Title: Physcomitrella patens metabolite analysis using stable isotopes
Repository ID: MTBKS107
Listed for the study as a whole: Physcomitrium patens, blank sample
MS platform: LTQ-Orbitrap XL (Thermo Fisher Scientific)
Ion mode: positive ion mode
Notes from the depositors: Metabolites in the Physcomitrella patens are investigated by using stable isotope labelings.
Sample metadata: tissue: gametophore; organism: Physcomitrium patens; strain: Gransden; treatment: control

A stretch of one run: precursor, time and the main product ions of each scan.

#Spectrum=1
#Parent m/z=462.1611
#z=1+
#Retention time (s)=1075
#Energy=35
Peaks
147.076; I=100
265.183; I=1
282.688; I=64
443.184; I=2
444.339; I=2
452.463; I=2

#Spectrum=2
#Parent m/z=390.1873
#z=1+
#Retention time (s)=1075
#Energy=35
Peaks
132.124; I=8
145.024; I=1
198.171; I=2
231.130; I=3
244.255; I=3
248.876; I=10
261.102; I=100
266.130; I=3
318.128; I=1
330.290; I=5
372.037; I=4
373.082; I=2
381.243; I=1

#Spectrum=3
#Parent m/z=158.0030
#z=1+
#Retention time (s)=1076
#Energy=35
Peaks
107.015; I=31
117.001; I=100
129.935; I=1

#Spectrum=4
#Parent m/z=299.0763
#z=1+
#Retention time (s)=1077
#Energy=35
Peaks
163.058; I=100
281.087; I=5

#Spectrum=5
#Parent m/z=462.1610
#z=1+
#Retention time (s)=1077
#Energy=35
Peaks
147.104; I=100
265.025; I=2
280.244; I=1
281.141; I=4
281.877; I=11
305.234; I=1
443.189; I=2
444.241; I=4
452.498; I=4
453.267; I=2

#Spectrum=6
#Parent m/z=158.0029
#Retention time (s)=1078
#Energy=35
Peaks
107.079; I=29
112.290; I=2
114.182; I=1
117.039; I=100

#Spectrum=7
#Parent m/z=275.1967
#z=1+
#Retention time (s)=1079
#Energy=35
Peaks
100.128; I=100
170.129; I=15
171.133; I=2
185.202; I=1
186.133; I=1
196.086; I=5
229.158; I=23
231.176; I=21
232.135; I=3
232.929; I=3
233.997; I=2
235.008; I=1
243.722; I=1
247.045; I=3
247.964; I=1
256.095; I=3
257.115; I=6
258.054; I=3
260.162; I=1
265.780; I=1

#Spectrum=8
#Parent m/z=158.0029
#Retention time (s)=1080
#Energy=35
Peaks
107.030; I=29
116.981; I=100

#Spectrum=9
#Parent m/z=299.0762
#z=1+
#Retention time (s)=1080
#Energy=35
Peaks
163.034; I=100
253.135; I=12
254.222; I=3
279.907; I=3
281.040; I=12
283.120; I=1
284.128; I=2
289.880; I=3

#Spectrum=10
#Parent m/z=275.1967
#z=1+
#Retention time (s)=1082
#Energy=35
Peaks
85.105; I=3
100.140; I=100
101.126; I=5
102.088; I=2
170.132; I=15
171.204; I=1
185.067; I=1
196.198; I=3
229.180; I=20
231.193; I=13
232.201; I=2
233.065; I=1
257.121; I=3
257.973; I=1

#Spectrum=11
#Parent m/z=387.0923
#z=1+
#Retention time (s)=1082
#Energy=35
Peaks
127.011; I=12
145.170; I=7
189.118; I=6
199.000; I=1
212.862; I=4
230.237; I=4
230.895; I=51
249.026; I=50
265.059; I=3
312.111; I=2
318.791; I=1
333.063; I=10
343.044; I=1
350.721; I=100
364.066; I=2
365.400; I=1
367.180; I=2
368.328; I=15
368.994; I=91
373.062; I=2
378.254; I=13
379.020; I=1

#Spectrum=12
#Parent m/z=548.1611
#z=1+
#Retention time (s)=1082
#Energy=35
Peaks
171.190; I=1
231.109; I=3
265.078; I=4
283.085; I=5
288.973; I=2
358.959; I=2
377.127; I=28
395.089; I=100
415.074; I=1
441.214; I=2
458.945; I=11
476.995; I=4
494.805; I=23
512.128; I=12
513.040; I=81
530.062; I=4
530.859; I=15

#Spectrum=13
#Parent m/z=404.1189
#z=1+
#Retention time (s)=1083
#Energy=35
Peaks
230.950; I=2
248.890; I=4
350.176; I=1
350.808; I=11
368.917; I=6
386.671; I=100

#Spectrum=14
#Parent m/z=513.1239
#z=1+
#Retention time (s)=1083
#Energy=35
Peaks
147.098; I=5
231.044; I=4
265.086; I=100
377.049; I=2
395.063; I=4
427.062; I=1
469.152; I=1
476.989; I=1
494.432; I=2
495.120; I=4

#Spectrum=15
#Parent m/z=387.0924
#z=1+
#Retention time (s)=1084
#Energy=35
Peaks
127.004; I=9
139.132; I=1
189.081; I=2
212.924; I=3
231.098; I=34
247.972; I=6
248.879; I=54
333.174; I=3
349.230; I=1
350.730; I=100
367.448; I=2
368.834; I=93
372.962; I=2
376.757; I=2
378.325; I=2

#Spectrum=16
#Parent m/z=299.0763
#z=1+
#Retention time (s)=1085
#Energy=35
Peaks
163.044; I=100
281.154; I=4

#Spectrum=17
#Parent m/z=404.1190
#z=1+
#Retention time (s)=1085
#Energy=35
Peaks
231.060; I=2
248.132; I=1
248.974; I=5
350.779; I=14
368.423; I=2
369.093; I=7
385.061; I=1
386.175; I=24
386.815; I=100

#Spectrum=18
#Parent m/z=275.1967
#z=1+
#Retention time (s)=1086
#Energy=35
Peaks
86.113; I=17
100.996; I=1
130.118; I=1
170.133; I=75
176.021; I=1
186.217; I=3
196.119; I=7
197.171; I=1
198.058; I=1
201.952; I=3
203.124; I=1
213.194; I=1
216.209; I=6
217.126; I=2
219.203; I=1
229.158; I=100
231.154; I=86
231.874; I=1
233.976; I=4
239.231; I=1
244.265; I=1
247.083; I=1
252.010; I=1
257.043; I=8

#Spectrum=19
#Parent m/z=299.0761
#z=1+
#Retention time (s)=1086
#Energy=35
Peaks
163.192; I=100
281.061; I=2

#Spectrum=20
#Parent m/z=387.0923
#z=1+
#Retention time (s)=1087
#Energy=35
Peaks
127.006; I=10
139.152; I=3
145.087; I=5
189.130; I=2
199.131; I=1
212.927; I=5
222.074; I=1
230.994; I=35
246.195; I=1
248.263; I=9
248.942; I=49
265.026; I=1
317.297; I=2
320.348; I=1
328.210; I=1
332.968; I=7
334.156; I=2
341.141; I=1
343.143; I=1
350.402; I=32
351.024; I=53
365.146; I=2
367.034; I=2
368.813; I=100
370.184; I=2
372.791; I=7
376.990; I=4
377.665; I=12
378.326; I=4

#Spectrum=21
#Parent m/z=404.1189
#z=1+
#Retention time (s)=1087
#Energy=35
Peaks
230.893; I=2
248.882; I=4
350.298; I=1
350.991; I=10
369.086; I=6
385.139; I=1
386.699; I=100

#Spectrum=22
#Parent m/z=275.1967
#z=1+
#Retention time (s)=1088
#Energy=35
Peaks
85.089; I=12
102.114; I=10
130.159; I=1
170.126; I=56
185.190; I=6
193.228; I=1
196.208; I=4
197.201; I=5
200.095; I=2
214.896; I=3
216.235; I=13
218.061; I=2
219.216; I=1
221.843; I=2
228.200; I=1
229.290; I=100
231.122; I=69
232.207; I=2
239.182; I=3
243.192; I=1
247.177; I=1
257.222; I=13
258.094; I=2
260.249; I=1
265.921; I=2

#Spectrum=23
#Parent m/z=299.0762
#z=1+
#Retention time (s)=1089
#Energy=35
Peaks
163.106; I=100
281.140; I=2

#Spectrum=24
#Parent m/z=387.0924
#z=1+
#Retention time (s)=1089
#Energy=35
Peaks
127.114; I=13
139.182; I=2
145.082; I=5
184.926; I=1
212.966; I=6
222.243; I=4
230.204; I=5
230.883; I=36
249.059; I=39
251.263; I=2
258.143; I=1
259.272; I=2
303.124; I=1
311.374; I=3
317.354; I=3
318.158; I=1
319.206; I=1
320.363; I=4
326.066; I=2
328.255; I=2
332.951; I=6
334.021; I=3
340.679; I=3
341.981; I=1
342.902; I=2
346.291; I=1
349.194; I=1
350.769; I=85
357.778; I=2
363.987; I=3
365.102; I=5
367.229; I=4
368.875; I=100
370.039; I=2
373.293; I=2
378.363; I=11

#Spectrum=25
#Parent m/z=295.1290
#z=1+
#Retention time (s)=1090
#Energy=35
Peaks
120.157; I=23
150.199; I=2
166.109; I=100
232.161; I=1
277.182; I=2
278.134; I=7

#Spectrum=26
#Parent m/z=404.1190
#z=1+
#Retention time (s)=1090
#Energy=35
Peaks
231.078; I=1
249.139; I=3
251.129; I=1
256.186; I=1
350.165; I=2
350.864; I=12
368.414; I=3
369.122; I=6
385.473; I=6
386.178; I=16
386.814; I=100

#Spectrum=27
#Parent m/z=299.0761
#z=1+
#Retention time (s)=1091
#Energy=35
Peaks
163.110; I=100
281.005; I=2

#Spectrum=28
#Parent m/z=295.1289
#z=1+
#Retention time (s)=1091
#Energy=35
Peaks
120.147; I=23
166.101; I=100
232.145; I=2
277.173; I=2
278.188; I=8

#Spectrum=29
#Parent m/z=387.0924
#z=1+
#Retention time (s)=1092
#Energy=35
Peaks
127.036; I=10
144.978; I=6
213.130; I=3
222.208; I=12
231.064; I=24
248.917; I=62
258.304; I=3
265.217; I=4
298.956; I=3
303.240; I=2
304.151; I=3
311.145; I=8
312.016; I=4
313.048; I=4
317.922; I=6
318.876; I=6
320.322; I=27
325.324; I=12
326.350; I=11
327.253; I=7
328.131; I=9
333.085; I=8
334.110; I=11
340.989; I=3
342.291; I=10
343.346; I=3
346.358; I=6
350.276; I=18
350.889; I=79
355.309; I=2
363.787; I=11
365.273; I=14
368.258; I=24
369.045; I=100
373.213; I=15
378.315; I=13

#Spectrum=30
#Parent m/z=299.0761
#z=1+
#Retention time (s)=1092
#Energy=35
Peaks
120.149; I=9
163.109; I=58
164.119; I=100
173.091; I=2
193.249; I=84
201.028; I=2
202.117; I=8
205.989; I=9
211.089; I=2
212.932; I=2
216.074; I=6
226.210; I=1
229.077; I=1
230.282; I=6
236.015; I=3
240.257; I=2
244.184; I=8
244.954; I=3
248.237; I=5
250.147; I=32
250.761; I=2
251.719; I=1
254.253; I=2
256.213; I=21
258.945; I=3
265.076; I=2
268.199; I=1
270.148; I=2
272.159; I=4
281.107; I=4
282.063; I=15
283.170; I=12
285.238; I=4
287.864; I=1
290.876; I=8
293.153; I=5

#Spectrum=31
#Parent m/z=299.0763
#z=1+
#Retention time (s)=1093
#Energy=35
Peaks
145.190; I=3
164.095; I=5
166.111; I=4
168.089; I=5
181.166; I=3
202.046; I=1
207.135; I=1
244.292; I=1
250.273; I=3
252.129; I=3
253.136; I=22
254.217; I=2
256.265; I=4
257.050; I=3
258.104; I=5
262.301; I=1
276.307; I=2
279.200; I=17
281.099; I=100
282.085; I=8
283.154; I=5
289.303; I=3
290.364; I=2

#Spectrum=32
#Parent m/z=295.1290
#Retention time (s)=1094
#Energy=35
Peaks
120.154; I=23
166.153; I=100
193.160; I=2
250.238; I=6
251.048; I=4
277.031; I=3
278.228; I=9

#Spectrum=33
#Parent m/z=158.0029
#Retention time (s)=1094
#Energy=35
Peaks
106.997; I=29
114.021; I=1
117.013; I=100

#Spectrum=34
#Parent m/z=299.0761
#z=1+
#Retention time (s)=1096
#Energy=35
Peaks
163.072; I=100
280.301; I=1
281.114; I=3

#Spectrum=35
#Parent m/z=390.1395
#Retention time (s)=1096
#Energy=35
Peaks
121.154; I=4
127.155; I=6
145.113; I=5
149.197; I=37
167.076; I=5
171.048; I=3
173.119; I=12
187.240; I=2
189.066; I=76
191.157; I=100
206.824; I=1
212.189; I=2
215.086; I=33
230.235; I=5
231.005; I=14
233.196; I=98
248.010; I=21
249.043; I=8
260.074; I=2
261.196; I=11
266.026; I=21
301.123; I=35
318.186; I=11
319.088; I=67
330.221; I=4
331.406; I=1
336.337; I=7
337.054; I=78
345.132; I=2
354.259; I=4
354.889; I=31
372.214; I=2
373.207; I=2
381.268; I=1

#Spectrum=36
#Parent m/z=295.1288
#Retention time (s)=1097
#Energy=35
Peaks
115.147; I=1
120.115; I=100
123.152; I=21
124.145; I=1
130.040; I=2
131.176; I=1
145.180; I=1
148.175; I=1
149.005; I=3
159.206; I=7
164.913; I=8
173.204; I=3
202.145; I=9
203.215; I=1
206.118; I=1
216.130; I=10
225.277; I=1
230.121; I=3
230.971; I=2
232.280; I=27
234.184; I=5
235.084; I=1
238.056; I=1
239.201; I=3
249.163; I=3
250.276; I=80
251.006; I=37
251.771; I=1
254.104; I=3
259.315; I=4
261.856; I=2
271.869; I=2
277.043; I=23
278.155; I=37
284.165; I=2
286.253; I=5

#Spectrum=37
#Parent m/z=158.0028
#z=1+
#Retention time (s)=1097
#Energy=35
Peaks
107.003; I=26
114.138; I=1
116.984; I=100

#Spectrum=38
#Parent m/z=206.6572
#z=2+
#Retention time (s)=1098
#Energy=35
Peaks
72.281; I=2
126.176; I=20
127.158; I=2
130.100; I=100
131.113; I=10
173.199; I=7
224.171; I=64
225.244; I=10
240.186; I=8
241.269; I=2
283.066; I=3
341.279; I=7
342.345; I=1

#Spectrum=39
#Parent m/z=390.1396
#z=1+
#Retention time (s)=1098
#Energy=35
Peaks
126.948; I=8
145.025; I=4
167.085; I=6
171.007; I=3
173.085; I=11
175.198; I=1
187.094; I=2
189.077; I=68
191.142; I=87
206.883; I=2
212.091; I=2
212.957; I=1
215.071; I=28
230.143; I=6
231.062; I=15
233.050; I=100
248.112; I=19
249.085; I=8
261.207; I=2
266.078; I=19
300.991; I=32
318.887; I=65
330.278; I=2
336.917; I=77
354.426; I=7
355.075; I=25
372.056; I=1

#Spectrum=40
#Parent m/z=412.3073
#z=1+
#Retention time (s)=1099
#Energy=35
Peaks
283.213; I=79
325.290; I=23
353.254; I=100
